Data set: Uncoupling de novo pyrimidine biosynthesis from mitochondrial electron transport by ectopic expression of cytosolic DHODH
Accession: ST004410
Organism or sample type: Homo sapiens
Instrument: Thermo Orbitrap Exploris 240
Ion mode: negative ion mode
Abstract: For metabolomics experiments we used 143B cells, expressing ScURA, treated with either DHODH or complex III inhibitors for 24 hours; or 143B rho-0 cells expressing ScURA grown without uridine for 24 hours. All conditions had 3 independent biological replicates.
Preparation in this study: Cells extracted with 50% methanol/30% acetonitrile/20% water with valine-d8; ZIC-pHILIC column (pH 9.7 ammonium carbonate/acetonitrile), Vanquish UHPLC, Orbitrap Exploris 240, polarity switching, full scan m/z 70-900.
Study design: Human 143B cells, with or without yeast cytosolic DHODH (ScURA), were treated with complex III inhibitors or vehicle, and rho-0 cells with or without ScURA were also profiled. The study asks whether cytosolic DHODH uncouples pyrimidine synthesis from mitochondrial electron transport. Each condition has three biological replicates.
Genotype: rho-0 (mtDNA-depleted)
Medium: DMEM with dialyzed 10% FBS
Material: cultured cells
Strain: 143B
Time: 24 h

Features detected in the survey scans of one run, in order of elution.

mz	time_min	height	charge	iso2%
164.840	6.13	5.3e5	-	-
259.130	6.13	3.7e5	-	-
304.016	6.13	3.2e5	-	-
268.801	6.13	2.7e5	-	-
377.085	6.13	2.4e5	-	-
245.114	6.13	2.3e5	-	-
187.109	6.13	2.3e5	-	-
273.101	6.13	2.1e5	-	-
314.905	6.13	2.1e5	-	-
198.954	6.13	2.0e5	-	-
297.981	6.13	1.6e5	-	-
318.061	6.13	1.1e5	-	-
210.842	6.13	1.1e5	-	-
208.934	6.15	1.2e6	-	-
132.946	6.15	7.7e5	-	-
174.947	6.15	5.5e5	-	-
238.025	6.15	5.3e5	-	-
286.912	6.15	4.2e5	-	-
197.808	6.15	4.1e5	-	-
134.943	6.15	3.6e5	-	-
312.908	6.15	3.5e5	-	-
152.884	6.15	1.9e5	-	-
198.809	6.15	1.5e5	-	-
421.930	6.15	1.5e5	-	-
306.076	6.16	5.1e5	-	-
573.115	6.16	2.7e5	-	-
332.916	6.16	1.6e5	-	-
72.993	6.16	1.1e5	-	-
376.118	6.18	6.8e5	1	-
363.971	6.18	2.5e5	-	-
295.984	6.18	2.2e5	-	-
118.051	6.18	1.1e5	-	-
209.934	6.19	1.5e5	-	-
163.040	6.19	1.4e5	-	-
168.832	6.19	1.2e5	-	-
232.094	6.21	1.0e5	-	-
98.974	6.23	1.5e5	-	-
174.957	6.24	8.3e5	-	-
216.043	6.24	8.0e5	-	-
218.040	6.24	3.8e5	-	-
108.902	6.24	2.2e5	-	-
166.835	6.24	2.1e5	-	-
379.082	6.24	1.0e5	-	-
362.102	6.26	3.4e5	-	-
252.941	6.26	1.9e5	-	-
156.043	6.26	1.8e5	-	-
170.997	6.26	1.6e5	-	-
178.054	6.26	1.5e5	-	-
61.005	6.26	1.3e5	-	-
146.863	6.27	1.2e5	-	-
143.108	6.27	1.2e5	-	-
253.999	6.27	1.1e5	-	-
89.970	6.27	1.0e5	-	-
187.061	6.27	1.0e5	-	-
249.057	6.27	8.7e4	-	-
115.004	6.27	8.5e4	-	-
359.074	6.29	2.6e5	-	-
119.050	6.29	1.3e5	-	-
103.999	6.29	1.2e5	-	-
164.840	6.30	5.6e5	-	-
283.030	6.30	2.6e5	-	-
144.866	6.30	1.4e5	-	-
89.024	6.32	1.4e6	-	-
196.065	6.32	6.2e5	-	-
179.056	6.32	3.4e5	-	-
784.149	6.32	1.8e5	-	-
74.025	6.32	1.2e5	-	-
135.030	6.33	6.8e5	-	-
319.006	6.33	1.4e5	-	-
242.103	6.33	9.4e4	-	-
102.064	6.33	8.6e4	-	-
226.864	6.37	2.6e5	-	-
311.168	6.37	6.7e4	-	-
128.997	6.38	9.2e4	-	-
164.836	6.41	1.2e6	-	-
162.842	6.41	8.6e5	-	-
164.840	6.41	6.7e5	-	-
78.959	6.41	3.5e5	-	-
200.806	6.41	2.6e5	-	-
198.809	6.41	1.9e5	-	-
168.832	6.41	1.3e5	-	-
86.000	6.41	1.2e5	-	-
146.867	6.41	9.3e4	-	-
840.003	6.43	2.0e5	-	-
156.946	6.43	1.6e5	-	-
312.908	6.43	1.2e5	-	-
238.128	6.43	8.9e4	-	-
115.004	6.44	1.0e5	-	-
112.986	6.46	1.1e6	-	-
290.088	6.46	1.5e5	-	-
89.043	6.46	9.2e4	-	-
197.973	6.47	1.5e5	-	-
213.186	6.47	9.0e4	-	-
96.009	6.47	6.8e4	-	-
61.000	6.49	3.2e5	-	-
497.659	6.49	1.1e5	-	-
553.991	6.49	7.8e4	-	-
694.667	6.51	1.8e5	-	-
551.327	6.51	1.2e5	-	-
693.335	6.52	1.2e5	-	-
517.989	6.52	1.2e5	-	-
696.664	6.54	1.6e5	-	-
114.020	6.54	1.1e5	-	-
836.675	6.54	9.8e4	-	-
515.992	6.54	6.3e4	-	-
214.047	6.55	2.6e5	-	-
499.655	6.55	1.5e5	-	-
839.005	6.55	1.2e5	-	-
346.890	6.55	1.1e5	-	-
71.014	6.55	9.7e4	-	-
187.098	6.55	7.9e4	-	-
166.994	6.55	7.9e4	-	-
552.659	6.57	9.3e4	-	-
695.998	6.58	2.0e5	-	-
121.029	6.58	1.1e5	-	-
161.057	6.58	7.1e4	-	-
164.039	6.60	3.4e5	-	-
838.672	6.60	1.4e5	-	-
785.667	6.60	1.0e5	-	-
252.942	6.60	8.6e4	-	-
170.997	6.60	7.4e4	-	-
202.072	6.61	1.3e5	-	-
233.078	6.61	1.1e5	-	-
89.970	6.63	1.2e5	-	-
642.995	6.63	1.1e5	-	-
219.045	6.65	1.5e6	-	-
329.483	6.65	1.2e5	-	-
641.663	6.65	7.0e4	-	-
238.128	6.65	5.7e4	-	-
623.994	6.66	1.1e5	-	-
766.669	6.66	1.1e5	-	-
640.998	6.68	8.9e4	-	-
354.985	6.68	7.2e4	-	-
289.070	6.69	3.2e5	-	-
140.976	6.69	2.6e5	-	-
783.005	6.69	1.9e5	-	-
840.003	6.69	1.7e5	-	-
783.671	6.69	1.6e5	-	-
291.067	6.69	1.1e5	-	-
286.880	6.69	1.0e5	-	-
286.912	6.69	9.8e4	-	-
213.149	6.69	9.0e4	-	-
131.035	6.71	1.7e5	-	-
173.082	6.71	1.0e5	-	-
515.991	6.71	9.1e4	-	-
489.490	6.71	8.6e4	-	-
766.003	6.71	7.7e4	-	-
589.324	6.71	7.4e4	-	-
427.652	6.71	7.3e4	-	-
837.340	6.72	2.0e5	-	-
498.990	6.72	1.6e5	-	-
293.207	6.72	1.3e5	-	-
786.334	6.72	1.2e5	-	-
803.335	6.72	9.5e4	-	-
320.244	6.72	8.9e4	-	-
409.985	6.72	7.7e4	-	-
99.045	6.72	5.0e4	-	-
181.072	6.74	8.1e5	-	-
378.097	6.74	2.3e5	-	-
694.001	6.74	1.9e5	-	-
118.993	6.74	1.5e5	-	-
144.970	6.74	9.7e4	-	-
90.028	6.74	9.3e4	-	-
517.323	6.74	8.6e4	-	-
103.040	6.74	8.1e4	-	-
333.220	6.74	5.4e4	-	-
99.970	6.75	1.2e5	-	-
784.004	6.75	9.3e4	-	-
840.668	6.75	8.8e4	-	-
463.987	6.75	7.9e4	-	-
301.982	6.75	7.6e4	-	-
70.946	6.77	1.1e6	-	-
291.210	6.77	3.4e5	-	-
142.973	6.77	2.6e5	-	-
87.973	6.77	1.8e5	-	-
836.675	6.77	1.4e5	-	-
179.056	6.77	1.2e5	-	-
782.340	6.77	9.9e4	-	-
362.969	6.77	7.8e4	-	-
498.324	6.77	7.1e4	-	-
87.009	6.79	9.3e5	-	-
162.982	6.79	4.1e5	-	-
319.241	6.79	4.0e5	-	-
695.332	6.79	2.2e5	-	-
464.986	6.79	1.3e5	-	-
321.238	6.79	1.2e5	-	-
329.483	6.79	9.9e4	-	-
328.484	6.79	8.6e4	-	-
248.979	6.79	8.4e4	-	-
72.943	6.80	9.2e5	-	-
195.976	6.80	2.6e5	-	-
74.940	6.80	2.0e5	-	-
193.979	6.80	1.9e5	-	-
129.019	6.80	1.6e5	-	-
697.330	6.80	1.5e5	-	-
693.335	6.80	1.3e5	-	-
839.337	6.80	1.1e5	-	-
212.979	6.80	9.1e4	-	-
117.019	6.82	6.4e5	-	-
68.996	6.82	4.1e5	-	-
87.009	6.83	9.5e5	-	-
98.974	6.83	1.8e5	-	-
174.957	6.85	1.2e6	-	-
165.837	6.85	6.4e5	-	-
163.840	6.85	5.3e5	-	-
191.067	6.85	1.5e5	-	-
217.052	6.85	1.3e5	-	-
132.868	6.85	1.2e5	-	-
198.954	6.85	9.3e4	-	-
162.842	6.86	1.0e6	-	-
418.111	6.86	7.8e5	-	-
164.840	6.86	7.8e5	-	-
347.102	6.86	7.4e5	-	-
131.046	6.86	6.1e5	-	-
129.056	6.86	4.7e5	-	-
306.076	6.86	4.3e5	-	-
320.092	6.86	3.9e5	-	-
166.835	6.86	3.6e5	-	-
88.004	6.86	3.3e5	-	-
164.838	6.86	2.9e5	-	-
185.118	6.86	2.7e5	-	-
245.114	6.86	2.5e5	-	-
286.912	6.86	2.4e5	-	-
167.835	6.86	2.2e5	-	-
200.806	6.86	2.2e5	-	-
169.098	6.86	2.1e5	-	-
420.109	6.86	1.9e5	-	-
168.832	6.86	1.5e5	-	-
273.101	6.86	1.3e5	-	-
96.009	6.86	1.1e5	-	-
102.020	6.86	1.0e5	-	-
344.075	6.88	1.3e6	1	49
208.935	6.88	9.3e5	-	-
75.009	6.88	6.6e5	-	-
290.088	6.88	6.0e5	-	-
328.168	6.88	4.9e5	-	-
128.035	6.88	4.8e5	-	-
348.086	6.88	4.5e5	-	-
210.932	6.88	3.7e5	-	-
227.202	6.88	3.6e5	-	-
293.176	6.88	3.1e5	-	-
170.046	6.88	1.9e5	-	-
152.884	6.88	1.9e5	-	-
77.025	6.88	1.8e5	-	-
309.097	6.88	1.7e5	-	-
72.993	6.88	1.6e5	-	-
326.065	6.88	1.4e5	-	-
130.051	6.88	1.3e5	-	-
159.066	6.88	1.2e5	-	-
145.051	6.88	1.1e5	-	-
284.267	6.89	1.4e6	1	-
237.124	6.89	9.8e5	-	-
60.986	6.89	4.9e5	-	-
368.054	6.89	4.2e5	-	-
257.240	6.89	3.4e5	-	-
242.103	6.89	2.2e5	-	-
112.999	6.89	1.9e5	-	-
187.098	6.89	1.5e5	-	-
116.035	6.89	1.4e5	-	-
197.808	6.91	7.9e5	1	-
195.811	6.91	5.0e5	-	-
305.045	6.91	3.2e5	-	-
424.015	6.91	2.7e5	-	-
171.066	6.91	2.0e5	-	-
115.076	6.91	1.6e5	-	-
202.083	6.91	1.6e5	-	-
128.997	6.91	1.6e5	-	-
102.056	6.91	1.5e5	-	-
366.056	6.93	1.2e6	-	-
115.040	6.93	4.9e5	-	-
143.071	6.93	3.7e5	-	-
519.186	6.93	2.3e5	-	-
271.228	6.93	1.4e5	-	-
639.186	6.94	4.8e5	-	-
269.212	6.94	4.5e5	-	-
87.045	6.94	2.1e5	-	-
173.082	6.94	1.2e5	-	-
617.204	6.96	1.0e6	-	-
253.217	6.96	4.1e5	-	-
504.156	6.96	2.5e5	-	-
131.071	6.96	1.6e5	-	-
199.170	6.97	4.7e5	-	-
623.160	6.97	2.2e5	-	-
136.892	6.97	1.8e5	-	-
187.061	6.97	1.6e5	-	-
330.081	6.97	1.3e5	-	-
103.999	6.97	1.2e5	-	-
297.243	6.99	2.7e5	-	-
269.248	6.99	1.8e5	-	-
283.258	6.99	1.2e5	-	-
275.054	7.00	4.1e5	-	-
565.201	7.00	3.9e5	-	-
298.070	7.00	2.7e5	-	-
213.150	7.00	1.6e5	-	-
281.160	7.00	1.5e5	-	-
292.072	7.02	1.0e6	-	-
808.118	7.02	3.2e5	-	-
281.249	7.02	2.4e5	-	-
166.994	7.02	1.8e5	-	-
277.051	7.02	1.6e5	-	-
166.054	7.03	9.4e5	-	-
226.864	7.03	4.2e5	-	-
403.555	7.03	4.0e5	2	-
238.128	7.03	2.1e5	-	-
294.069	7.05	4.3e5	-	-
185.155	7.05	1.7e5	-	-
74.025	7.06	8.8e5	-	-
176.010	7.06	4.0e5	-	-
165.041	7.06	3.7e5	-	-
60.980	7.06	2.0e5	-	-
170.997	7.06	1.8e5	-	-
511.110	7.08	2.0e5	-	-
259.091	7.10	8.4e5	-	-
218.033	7.10	3.5e5	-	-
184.961	7.10	2.3e5	-	-
85.029	7.10	2.3e5	-	-
178.007	7.10	2.2e5	-	-
173.045	7.10	1.9e5	-	-
375.153	7.11	8.4e5	-	-
161.057	7.11	3.1e5	-	-
300.130	7.11	1.6e5	-	-
199.098	7.11	1.3e5	-	-
239.140	7.13	4.0e5	-	-
191.020	7.13	2.8e5	-	-
78.959	7.13	2.4e5	-	-
128.997	7.13	1.6e5	-	-
72.993	7.13	1.0e5	-	-
312.047	7.14	2.5e5	-	-
632.256	7.14	2.2e5	-	-
103.999	7.14	1.8e5	-	-
60.990	7.19	6.1e5	-	-
349.161	7.19	2.8e5	-	-
316.116	7.19	2.7e5	-	-
293.076	7.19	8.0e4	-	-
60.986	7.20	5.8e5	-	-
199.134	7.20	2.2e5	-	-
549.174	7.20	2.0e5	-	-
269.248	7.20	1.8e5	-	-
213.150	7.20	1.7e5	-	-
205.160	7.20	1.5e5	-	-
242.080	7.22	1.0e6	-	-
381.109	7.22	2.2e5	-	-
255.237	7.22	2.0e5	-	-
173.011	7.22	1.6e5	-	-
86.000	7.22	1.2e5	-	-
73.029	7.24	4.4e5	-	-
124.007	7.24	3.8e5	-	-
226.048	7.24	3.0e5	-	-
770.301	7.24	1.4e5	-	-
285.271	7.24	1.4e5	-	-
89.043	7.24	1.4e5	-	-
60.987	7.25	5.5e5	-	-
78.959	7.25	4.8e5	-	-
241.072	7.25	2.2e5	-	-
319.091	7.25	1.7e5	-	-
428.108	7.27	1.3e6	1	-
61.000	7.27	7.1e5	-	-
693.261	7.27	4.0e5	-	-
575.198	7.27	3.9e5	-	-
832.301	7.27	3.7e5	-	-
597.180	7.27	3.6e5	-	-
169.098	7.27	2.5e5	-	-
121.029	7.27	2.2e5	-	-
100.986	7.27	1.6e5	-	-
513.198	7.28	6.5e5	-	-
119.035	7.28	2.7e5	-	-
192.988	7.30	7.9e5	-	-
354.072	7.30	3.3e5	-	-
423.156	7.30	3.1e5	-	-
307.115	7.30	2.2e5	-	-
340.077	7.30	2.1e5	-	-
165.019	7.31	8.5e5	-	-
436.158	7.31	7.6e5	-	-
328.117	7.31	5.6e5	-	-
171.066	7.31	2.1e5	-	-
249.109	7.33	2.0e5	-	-
95.980	7.33	1.2e5	-	-
359.119	7.34	3.6e5	-	-
367.104	7.34	3.3e5	-	-
387.164	7.34	2.8e5	-	-
103.999	7.34	2.0e5	-	-
71.014	7.36	6.4e5	-	-
101.024	7.36	5.4e5	-	-
196.054	7.36	3.6e5	-	-
143.035	7.36	2.3e5	-	-
310.125	7.36	1.9e5	-	-
72.993	7.36	1.3e5	-	-
242.052	7.37	7.6e5	-	-
179.056	7.37	7.2e5	-	-
417.187	7.37	4.5e5	-	-
161.045	7.37	4.1e5	-	-
188.068	7.37	1.7e5	-	-
189.077	7.37	9.3e4	-	-
113.024	7.39	5.0e5	-	-
241.217	7.39	2.5e5	-	-
205.160	7.39	1.4e5	-	-
171.139	7.41	3.9e5	-	-
173.045	7.41	1.6e5	-	-
302.073	7.41	1.5e5	-	-
374.093	7.41	1.4e5	-	-
